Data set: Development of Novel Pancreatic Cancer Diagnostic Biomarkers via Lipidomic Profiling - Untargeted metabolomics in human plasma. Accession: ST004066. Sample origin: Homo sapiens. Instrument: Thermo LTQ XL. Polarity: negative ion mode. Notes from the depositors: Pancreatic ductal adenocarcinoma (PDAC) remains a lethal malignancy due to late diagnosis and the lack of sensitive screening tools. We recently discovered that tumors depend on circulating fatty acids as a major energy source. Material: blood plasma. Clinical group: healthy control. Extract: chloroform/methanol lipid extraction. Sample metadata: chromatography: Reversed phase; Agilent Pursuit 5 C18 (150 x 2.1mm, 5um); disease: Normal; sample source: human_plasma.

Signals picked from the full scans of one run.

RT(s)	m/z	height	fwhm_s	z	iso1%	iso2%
467	249.0	5.0e4	7	-	-	-
467	103.0	3.5e4	5	-	-	-
467	139.0	2.6e4	6	-	-	-
467	698.5	2.4e4	3	-	-	-
467	581.5	2.3e4	6	-	-	-
467	293.2	1.9e4	11	-	-	-
469	201.1	1.6e4	9	-	-	-
472	812.6	2.0e4	5	-	-	-
472	138.0	1.1e4	4	-	-	-
475	775.6	1.0e5	7	1	43	-
478	778.6	2.6e4	7	1	52	-
479	878.6	3.9e4	7	1	52	-
486	804.6	1.7e5	12	1	48	14
486	103.0	3.5e4	21	-	-	-
486	129.0	3.3e4	38	-	-	-
488	233.2	1.2e4	41	-	-	-
496	854.6	7.6e4	10	1	48	14
496	115.1	1.1e4	5	-	-	-
499	138.0	1.2e4	18	-	-	-
499	201.1	8.9e3	7	-	-	-
503	880.6	1.1e4	10	-	-	-
506	111.0	2.6e4	50	-	-	-
507	830.6	1.2e5	15	1	47	13
518	145.1	2.4e4	140	-	-	-
518	157.0	1.8e4	13	-	-	-
518	130.0	1.7e4	6	-	-	-
518	131.1	1.6e4	59	-	-	-
518	175.0	1.5e4	6	-	-	-
518	229.2	1.3e4	10	-	-	-
519	181.0	7.2e4	12	-	-	-
519	316.9	2.0e4	7	-	-	-
520	249.0	5.6e4	10	-	-	-
523	138.0	2.0e4	113	-	-	-
524	750.5	1.5e4	5	-	-	-
528	127.0	1.6e4	11	-	-	-
528	103.0	1.6e4	3	-	-	-
528	91.0	1.5e4	9	-	-	-
530	857.6	4.1e4	11	-	-	-
532	856.6	7.7e4	11	-	-	-
532	250.1	6.5e4	71	-	-	-
